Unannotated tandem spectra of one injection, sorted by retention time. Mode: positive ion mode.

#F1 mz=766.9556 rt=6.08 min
peak_mz INTENSITY
226.1184 999
198.1222 271
115.0866 233
327.1662 220
309.1551 167
102.0569 135
227.1232 83
766.9501 68
328.1578 67
244.1255 64

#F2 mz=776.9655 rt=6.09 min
peak_mz INTENSITY
226.1193 999
309.1508 283
140.1080 223
115.0883 218
198.1215 217
327.1636 189
129.0678 149
299.1688 90
227.1208 89
187.1478 79

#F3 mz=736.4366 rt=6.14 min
peak_mz INTENSITY
226.1170 999
115.0873 333
426.3185 324
296.2926 260
231.0968 220
198.1245 218
327.1657 208
102.0569 204
227.1187 179
309.1542 165

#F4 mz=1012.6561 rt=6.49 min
peak_mz INTENSITY
441.2908 999
328.2089 627
554.3854 517
685.4453 320
442.2917 253
653.4500 229
227.1765 192
329.2169 180
686.4524 172
342.1996 142

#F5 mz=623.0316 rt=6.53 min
peak_mz INTENSITY
540.0054 999
623.0312 839
477.9890 480
558.0166 320
475.9934 267
393.9699 233
455.9890 222
413.9761 147
415.9715 134
541.0121 134

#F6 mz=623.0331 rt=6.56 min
peak_mz INTENSITY
540.0057 999
623.0313 841
477.9885 428
558.0176 376
393.9693 294
475.9929 249
455.9867 220
415.9713 173
413.9766 168
331.9513 163

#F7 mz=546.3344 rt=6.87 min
peak_mz INTENSITY
375.1712 999
319.1068 330
376.1745 196
263.0427 166
431.2272 153
487.2839 116
320.1136 97
432.2401 68
377.1911 57
177.0952 52

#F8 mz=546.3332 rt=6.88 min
peak_mz INTENSITY
375.1701 999
319.1099 425
431.2305 348
376.1732 198
263.0504 160
487.2957 121
320.1151 102
509.2777 82
135.1223 65
375.0961 63

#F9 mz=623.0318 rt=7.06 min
peak_mz INTENSITY
540.0059 999
623.0323 748
477.9908 393
558.0184 378
393.9709 241
475.9929 214
455.9868 180
415.9701 163
413.9755 157
331.9542 126

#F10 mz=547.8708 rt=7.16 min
peak_mz INTENSITY
328.1855 999
356.2427 961
226.2175 857
102.0571 589
199.1800 562
328.2474 463
186.1475 458
227.1734 383
201.1223 376
229.1152 344

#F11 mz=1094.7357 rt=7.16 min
peak_mz INTENSITY
469.3246 999
441.2703 899
356.2424 839
582.4155 526
227.1725 390
186.1488 389
1094.7279 290
328.1838 284
470.3249 248
442.2728 225

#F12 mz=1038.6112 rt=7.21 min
peak_mz INTENSITY
1038.6091 999
1021.6159 91
1020.6322 77
469.3156 75
229.1200 74
1017.6304 72
1020.5870 58
1035.5865 58
1016.6149 55
1034.6157 54

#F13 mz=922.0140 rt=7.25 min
peak_mz INTENSITY
922.0120 999
225.8826 71
683.2546 66
204.1383 59
180.8924 56
275.0079 54
789.9778 54
384.1864 52
263.0115 51
353.2175 49

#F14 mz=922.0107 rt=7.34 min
peak_mz INTENSITY
922.0197 999
537.4839 209
538.4787 103
310.1743 85
301.1168 74
539.4847 62
789.9905 59
552.4995 58
199.1835 56
685.4518 53

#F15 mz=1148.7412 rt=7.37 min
peak_mz INTENSITY
1148.7408 999
779.4793 206
832.5110 168
483.3485 120
371.2621 76
833.4990 71
780.4989 67
761.5420 43
415.2467 39
463.2442 38

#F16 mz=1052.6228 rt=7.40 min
peak_mz INTENSITY
1052.6323 999
1034.6189 137
568.3973 132
1031.6371 77
437.3116 75
1035.5842 74
328.1866 70
201.1310 65
1030.6232 65
423.2593 61

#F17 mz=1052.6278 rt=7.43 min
peak_mz INTENSITY
1052.6229 999
1035.6157 164
1034.6283 112
342.2250 85
710.4451 81
729.4017 79
679.4175 74
711.4588 69
360.2082 67
245.1919 65

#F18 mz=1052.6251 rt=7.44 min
peak_mz INTENSITY
1052.6345 999
1034.6093 141
596.4122 137
1035.6287 104
453.2621 85
1030.6396 77
208.1347 76
729.4029 73
710.4393 64
328.2005 61

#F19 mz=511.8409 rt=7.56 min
peak_mz INTENSITY
227.1747 999
199.1823 796
338.2318 590
201.1235 493
356.2414 316
328.1845 285
342.2016 283
229.1199 264
441.2674 263
215.1033 225

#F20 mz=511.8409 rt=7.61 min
peak_mz INTENSITY
199.1801 999
227.1749 971
201.1224 607
338.2324 500
328.1848 488
229.1187 364
441.2729 328
209.1884 316
356.2427 313
342.1982 283

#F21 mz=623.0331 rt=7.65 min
peak_mz INTENSITY
540.0069 999
623.0323 834
477.9886 482
558.0177 364
475.9943 279
393.9717 270
455.9863 224
415.9704 191
413.9767 131
457.9844 119

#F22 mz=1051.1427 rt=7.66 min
peak_mz INTENSITY
1046.6642 999
1047.6693 680
1045.6604 149
1048.6698 140
685.4479 116
686.4484 99
441.2718 98
1022.6573 84
564.3937 60
328.1906 56

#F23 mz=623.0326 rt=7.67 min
peak_mz INTENSITY
540.0054 999
623.0310 732
477.9900 408
558.0148 269
475.9950 257
393.9691 235
455.9885 230
413.9765 207
415.9711 183
541.0076 138

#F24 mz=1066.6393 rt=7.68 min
peak_mz INTENSITY
1066.6471 999
685.4711 123
1049.6382 122
725.4713 104
1048.6292 96
582.4119 87
724.4816 82
729.3918 79
1048.5701 70
1048.7283 67

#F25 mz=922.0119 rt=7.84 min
peak_mz INTENSITY
922.0063 999
523.4731 439
524.4698 221
823.5759 108
551.5132 88
301.1175 81
677.9664 74
328.1926 73
825.6158 64
302.1296 62

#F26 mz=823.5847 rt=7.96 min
peak_mz INTENSITY
523.4695 999
524.4766 424
301.1168 225
239.2348 92
523.3685 54
123.1143 50
165.1623 49
321.2339 48
343.3200 47
284.0854 46

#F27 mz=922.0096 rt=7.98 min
peak_mz INTENSITY
922.0170 999
523.4681 96
378.9876 62
524.4614 62
225.2222 60
369.1832 59
232.9084 55
123.0849 54
705.4578 54
305.1638 52

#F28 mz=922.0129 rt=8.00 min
peak_mz INTENSITY
922.0146 999
523.4764 123
371.1501 72
610.9698 69
259.1274 65
789.9949 63
655.3279 58
403.2516 53

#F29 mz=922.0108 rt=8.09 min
peak_mz INTENSITY
922.0117 999
523.4648 119
524.4744 116
753.4609 78
677.9677 69
537.4788 64
351.1782 58
368.8104 50
569.4374 46
137.1277 38

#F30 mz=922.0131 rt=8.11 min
peak_mz INTENSITY
922.0169 999
523.4678 214
524.4738 161
111.1111 99
266.1121 83
156.0183 77
374.1479 71
361.9613 68
551.4908 67
808.0068 65

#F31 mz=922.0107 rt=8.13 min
peak_mz INTENSITY
922.0089 999
523.4719 134
198.9651 89
163.0836 81
551.5060 76
677.9707 69
524.4717 63
446.7065 57
188.9966 54
267.1724 52

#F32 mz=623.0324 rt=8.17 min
peak_mz INTENSITY
540.0057 999
623.0318 798
477.9893 386
558.0153 384
475.9942 260
455.9875 231
393.9702 221
331.9532 155
413.9770 149
415.9726 140

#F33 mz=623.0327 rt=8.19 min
peak_mz INTENSITY
540.0060 999
623.0324 921
477.9886 422
558.0167 378
393.9688 307
455.9865 268
475.9943 267
413.9769 181
541.0075 173
415.9710 156

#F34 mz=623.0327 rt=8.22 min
peak_mz INTENSITY
540.0072 999
623.0333 825
477.9899 330
558.0165 274
393.9687 203
475.9930 199
455.9880 199
331.9522 144
413.9772 132
415.9745 123

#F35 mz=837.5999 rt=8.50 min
peak_mz INTENSITY
537.4861 999
538.4878 227
301.1091 163
109.1014 131
239.2296 96
316.9059 88
139.0779 83
537.4041 82
197.0806 76
371.1680 76

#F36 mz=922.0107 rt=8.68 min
peak_mz INTENSITY
922.0050 999
537.4882 106
201.1183 72
270.9447 67
437.1957 67
325.0145 60
377.2737 60
190.9020 57
285.1310 56
322.7589 56

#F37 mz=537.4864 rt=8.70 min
peak_mz INTENSITY
282.2784 999
283.2809 150
408.7833 121
366.1730 108
109.1045 85
401.1917 63
537.4907 61
203.1039 58
221.0854 55
444.8019 55

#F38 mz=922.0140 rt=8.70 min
peak_mz INTENSITY
415.1719 999
527.3006 896
922.0117 779
472.2408 675
528.2932 675
471.2384 649
416.1782 599
563.2289 226
581.2307 219
529.2974 208

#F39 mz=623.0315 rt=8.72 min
peak_mz INTENSITY
623.0316 999
540.0053 980
477.9889 442
558.0176 324
475.9919 269
455.9881 219
393.9684 199
413.9745 191
415.9711 154
331.9529 151

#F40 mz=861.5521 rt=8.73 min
peak_mz INTENSITY
415.1723 999
471.2379 875
527.2995 644
472.2398 310
416.1735 205
205.1232 177
528.2961 163
219.1784 145
563.2274 144
619.2897 136

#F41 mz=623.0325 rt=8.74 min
peak_mz INTENSITY
540.0063 999
623.0307 839
477.9890 454
393.9697 299
558.0146 296
475.9938 250
455.9861 235
415.9715 152
413.9775 146
331.9533 136

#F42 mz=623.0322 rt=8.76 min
peak_mz INTENSITY
540.0070 999
623.0320 870
477.9892 432
558.0173 379
475.9932 295
393.9715 241
455.9863 190
413.9760 164
415.9718 149
331.9532 136

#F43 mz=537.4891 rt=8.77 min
peak_mz INTENSITY
282.2773 999
309.1034 115
537.4836 114
299.2987 109
281.2922 94
283.2804 92
427.7328 86
109.1014 83
299.0604 78
366.1718 71

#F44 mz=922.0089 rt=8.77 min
peak_mz INTENSITY
922.0146 999
415.1725 188
471.2397 150
416.1803 115
219.1721 89
123.0406 87
473.2442 84
563.2149 81
789.9880 78
271.0531 75

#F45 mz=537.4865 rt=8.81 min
peak_mz INTENSITY
282.2764 999
281.2924 204
537.4811 177
365.1692 166
309.1136 150
283.2784 105
123.0806 77
95.0892 76
299.2542 74
363.1807 71

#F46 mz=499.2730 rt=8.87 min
peak_mz INTENSITY
499.2714 999
147.0450 74
184.0722 74
95.0747 64
334.1629 61
333.0945 57
258.2802 55
249.1842 54
193.0898 53

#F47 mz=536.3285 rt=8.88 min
peak_mz INTENSITY
253.0417 999
309.1042 875
365.1689 773
366.1682 189
282.2762 184
310.1094 176
254.0429 78
147.1152 78
421.2285 71
327.1140 56

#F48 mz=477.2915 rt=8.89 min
peak_mz INTENSITY
253.0423 999
309.1042 315
254.0469 223
365.1678 182
147.1153 67
177.0125 59
475.3148 52
209.0832 50
310.1071 49
272.0553 45

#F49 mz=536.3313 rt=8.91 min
peak_mz INTENSITY
253.0432 999
365.1661 842
309.1027 799
282.2785 356
281.2928 190
327.1084 185
366.1743 171
421.2300 147
254.0463 125
147.1129 124

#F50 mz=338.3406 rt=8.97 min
peak_mz INTENSITY
97.1043 999
114.0912 919
100.0753 682
256.2622 639
186.1861 589
139.1154 583
109.0862 527
214.2123 515
140.1432 434
149.1389 434

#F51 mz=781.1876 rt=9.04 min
peak_mz INTENSITY
781.1899 999
355.0679 359
357.0645 235
356.0686 231
299.0607 211
225.0610 203
285.0086 193
361.0327 176
359.0212 173
300.0642 160

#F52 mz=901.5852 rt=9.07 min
peak_mz INTENSITY
901.5902 999
645.3405 122
659.3612 44
646.3474 37
313.2718 30
314.2744 29
299.2561 25
538.5012 24
537.4828 23
195.0024 17

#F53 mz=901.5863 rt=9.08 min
peak_mz INTENSITY
901.5867 999
645.3450 105
659.3621 62
646.3519 46
299.2580 25
313.2714 23
631.3260 22
300.2629 21
538.4913 19
660.3645 18

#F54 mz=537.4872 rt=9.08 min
peak_mz INTENSITY
282.2755 999
309.1068 434
537.4806 372
123.1188 335
365.1715 334
253.0390 160
310.1037 150
281.2936 145
254.0439 135
283.2810 129

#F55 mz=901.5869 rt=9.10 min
peak_mz INTENSITY
901.5876 999
645.3492 86
299.2564 52
646.3420 52
195.0032 42
631.3329 39
537.4855 27
659.3621 25
632.3275 22
731.4947 18

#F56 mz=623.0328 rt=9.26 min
peak_mz INTENSITY
540.0062 999
623.0300 777
477.9876 474
558.0180 389
393.9680 275
475.9916 254
455.9860 200
413.9767 196
331.9559 194
415.9698 154

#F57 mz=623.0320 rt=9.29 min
peak_mz INTENSITY
540.0065 999
623.0324 827
477.9911 425
558.0164 266
393.9677 223
475.9949 178
455.9890 163
413.9793 132
351.9590 121
331.9510 114

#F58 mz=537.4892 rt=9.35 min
peak_mz INTENSITY
282.2798 999
299.3041 281
309.1041 136
283.2844 115
426.7950 108
197.0763 105
310.2750 101
209.0745 99
381.8045 98
285.8171 95

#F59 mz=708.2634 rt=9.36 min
peak_mz INTENSITY
667.2369 999
669.2341 538
668.2408 381
670.2358 156
651.2057 130
433.1158 126
537.4769 124
671.2163 85
667.1379 80
685.2529 79

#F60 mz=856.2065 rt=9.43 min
peak_mz INTENSITY
856.2085 999
357.0674 455
299.0599 366
285.0092 307
356.0669 305
355.0700 295
373.0939 283
371.1016 277
361.0162 220
223.0652 215

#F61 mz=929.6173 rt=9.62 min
peak_mz INTENSITY
929.6198 999
645.3483 122
393.1339 101
687.4047 89
195.0055 56
127.0378 55
167.1432 53
300.2666 52
646.3372 49
341.1490 47

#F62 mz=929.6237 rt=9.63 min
peak_mz INTENSITY
929.6201 999
688.3936 114
195.0087 63
645.3489 62
405.1484 58
341.3026 56
474.8792 51
211.0995 50
345.1374 50
351.1747 50

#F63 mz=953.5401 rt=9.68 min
peak_mz INTENSITY
563.2287 999
619.2886 490
564.2348 400
675.3492 397
731.4176 375
676.3527 216
620.2942 212
163.1122 200
415.1722 179
732.4259 168

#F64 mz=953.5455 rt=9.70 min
peak_mz INTENSITY
563.2259 999
675.3563 550
619.2849 532
564.2275 385
163.1099 377
731.4236 314
676.3524 222
415.1750 192
620.2896 172
732.4136 134

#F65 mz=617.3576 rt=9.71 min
peak_mz INTENSITY
615.5814 999
539.9982 99
219.1759 93
259.1701 91
615.4718 84
322.1678 63
336.1193 63
347.1911 58
101.0553 56
181.1581 56

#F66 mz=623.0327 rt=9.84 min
peak_mz INTENSITY
540.0049 999
623.0325 557
477.9911 315
455.9907 273
558.0145 236
351.9589 195
475.9931 189
393.9732 178
541.0132 157
331.9532 156

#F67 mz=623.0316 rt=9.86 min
peak_mz INTENSITY
540.0073 999
623.0308 693
477.9932 403
558.0153 322
475.9910 232
393.9705 230
413.9737 229
415.9699 152
541.0098 138
455.9843 129

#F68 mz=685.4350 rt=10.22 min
peak_mz INTENSITY
685.4351 999
497.2749 6

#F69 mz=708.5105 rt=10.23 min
peak_mz INTENSITY
551.3271 999
495.2653 886
607.3906 683
663.4519 452
552.3310 285
496.2672 278
608.3939 273
664.4570 210
439.2021 165
609.3938 72

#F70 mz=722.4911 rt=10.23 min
peak_mz INTENSITY
685.4348 999
495.2642 354
551.3276 293
607.3910 234
552.3286 114
608.3939 91
663.4575 83
496.2699 75
439.2012 68
686.4423 48

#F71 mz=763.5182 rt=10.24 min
peak_mz INTENSITY
101.0732 999
102.0753 153
102.1324 136
100.1141 93
552.3350 82
407.2888 71
98.0656 70
437.1956 68
665.3140 64
375.1454 61

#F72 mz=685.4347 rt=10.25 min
peak_mz INTENSITY
685.4344 999

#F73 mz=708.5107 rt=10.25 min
peak_mz INTENSITY
551.3271 999
495.2644 936
607.3896 754
663.4526 437
552.3298 369
608.3934 312
496.2670 290
664.4544 192
439.2009 184
609.3974 80

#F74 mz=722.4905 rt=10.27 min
peak_mz INTENSITY
685.4351 999
495.2647 390
551.3270 390
607.3875 257
552.3284 137
496.2701 125
663.4568 116
608.3904 115
439.2015 107
686.4379 68

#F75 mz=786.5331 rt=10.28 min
peak_mz INTENSITY
124.0872 999
125.0858 144
607.3915 103
495.2664 91
551.3438 70
664.4666 37
608.4188 36
608.3818 31
563.4722 30
177.0261 27

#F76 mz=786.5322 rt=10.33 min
peak_mz INTENSITY
124.0866 999
607.3962 180
125.0820 128
551.3309 126
495.2566 77
563.4496 73
496.2667 59
123.0923 50
643.2906 48
608.3998 48

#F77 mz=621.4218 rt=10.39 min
peak_mz INTENSITY
540.0040 999
475.9944 563
477.9916 505
393.9639 497
558.0160 364
415.9684 316
331.9642 225
287.9475 213
413.9799 212
351.9623 207

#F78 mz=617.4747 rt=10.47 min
peak_mz INTENSITY
559.5156 999
560.5228 403
615.5832 95
561.5286 73
210.0793 47
614.5403 44
559.3745 43
135.1072 42
320.1617 42
560.4736 41

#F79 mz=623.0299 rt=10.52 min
peak_mz INTENSITY
540.0049 999
623.0358 665
477.9886 523
455.9890 480
558.0073 433
393.9622 350
413.9811 272
204.9697 193
291.9391 181
184.8932 166

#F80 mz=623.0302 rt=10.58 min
peak_mz INTENSITY
623.0311 999
540.0104 820
413.9784 398
477.9867 379
475.9969 318
415.9731 305
393.9670 277
558.0135 265
351.9636 261
455.9833 206

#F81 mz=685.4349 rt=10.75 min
peak_mz INTENSITY
685.4418 999
197.0506 85
209.0755 81
113.0998 78
133.0282 69
175.0361 65
138.0616 63
391.1955 62
132.9887 61
272.1104 61

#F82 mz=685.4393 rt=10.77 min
peak_mz INTENSITY
685.4352 999
226.9476 90
123.0452 76
132.9851 70
325.1611 60
221.1130 56
180.9803 53
683.5853 51
120.9682 51
196.1143 51

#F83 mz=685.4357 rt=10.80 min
peak_mz INTENSITY
685.4323 999
226.9477 81
237.0909 70
209.0773 63
235.1392 63
250.9483 61
176.0669 60
122.0345 59
275.1644 58
280.1223 57

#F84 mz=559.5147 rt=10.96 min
peak_mz INTENSITY
559.5179 999
162.0512 78
227.0385 66
267.1255 65
282.0655 63
123.0459 55
205.0952 53
213.0152 53
307.1829 52
172.9776 51

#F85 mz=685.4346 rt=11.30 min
peak_mz INTENSITY
685.4314 999
175.0404 109
351.1453 86
226.9535 83
267.1208 55
190.0969 48
174.0505 47
217.0540 46
253.1044 46
254.0835 44

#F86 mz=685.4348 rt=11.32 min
peak_mz INTENSITY
685.4362 999
295.1444 79
134.9994 75
299.0986 75
159.0395 69
181.0472 64
682.3027 62
314.9798 60
516.3069 56
546.0143 56

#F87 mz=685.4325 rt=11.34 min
peak_mz INTENSITY
685.4352 999
209.0787 120
123.0411 107
222.9932 93
158.9668 88
231.0906 88
295.1425 82
271.0970 80
239.0878 77
307.1477 77

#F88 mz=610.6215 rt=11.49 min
peak_mz INTENSITY
310.3067 999
282.2797 841
299.3027 608
327.3344 402
281.2944 344
283.2786 230
311.3137 226
309.3302 177
300.3090 110
251.1420 93

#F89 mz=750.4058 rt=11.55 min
peak_mz INTENSITY
709.3795 999
711.3770 591
710.3892 420
712.3834 140
750.4045 42
176.0686 39
694.3562 39
693.3525 34
713.3848 31
197.0761 31

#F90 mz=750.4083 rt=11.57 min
peak_mz INTENSITY
709.3777 999
711.3766 496
710.3790 487
712.3793 155
693.3498 44
198.9743 23
226.9509 21
713.3877 21

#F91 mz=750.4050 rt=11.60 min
peak_mz INTENSITY
709.3784 999
710.3868 544
711.3749 477
712.3810 230
709.2838 49
750.4084 37
226.9488 36
693.3376 31
198.9745 30
177.0711 29

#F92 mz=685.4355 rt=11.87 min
peak_mz INTENSITY
685.4337 999
123.0441 130
132.9854 97
226.9551 87
103.0149 81
221.1256 77
176.0633 62
302.1305 58
315.1843 58
344.2499 56

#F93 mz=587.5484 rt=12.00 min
peak_mz INTENSITY
587.5479 999
267.1172 66
284.0475 59
217.0724 57
181.0817 56
221.1564 55
215.0622 54
259.1042 50
435.2449 47
158.9659 45

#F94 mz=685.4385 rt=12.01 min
peak_mz INTENSITY
685.4358 999
619.5313 493
620.5421 126
329.1571 112
95.0524 104
197.0798 99
123.0450 92
226.9560 92
620.5096 82
106.0722 70

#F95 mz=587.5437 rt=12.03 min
peak_mz INTENSITY
587.5491 999
217.0469 61
217.0826 56
149.0165 55
161.0199 51
303.1186 50
178.9128 46
226.9747 46
403.2082 46
377.0479 45

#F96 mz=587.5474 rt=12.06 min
peak_mz INTENSITY
587.5499 999
158.9659 109
175.0303 79
211.0895 67
162.0505 65
137.0413 60
351.1833 57
319.0704 54
201.0347 54
137.0956 49

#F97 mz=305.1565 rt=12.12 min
peak_mz INTENSITY
305.1567 999
249.1115 119
303.1400 79
164.0387 58
163.0657 49
265.1006 44

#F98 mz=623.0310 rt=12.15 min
peak_mz INTENSITY
623.0356 999
540.0015 997
477.9893 595
393.9690 454
415.9713 268
475.9914 262
558.0173 249
455.9798 223
541.0015 159
413.9746 141

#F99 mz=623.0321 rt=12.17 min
peak_mz INTENSITY
540.0063 999
623.0325 927
393.9678 406
477.9897 343
558.0138 296
475.9907 282
455.9861 234
351.9588 177
331.9555 169
415.9647 148

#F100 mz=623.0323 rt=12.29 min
peak_mz INTENSITY
623.0328 999
540.0062 912
477.9891 437
558.0213 403
475.9929 325
393.9709 205
455.9882 202
415.9675 181
413.9757 145
351.9582 141

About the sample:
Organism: Bacillus subtilis
Acquired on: maXis
Genotype: morphotype S
Strain: EA-CB0015
Study: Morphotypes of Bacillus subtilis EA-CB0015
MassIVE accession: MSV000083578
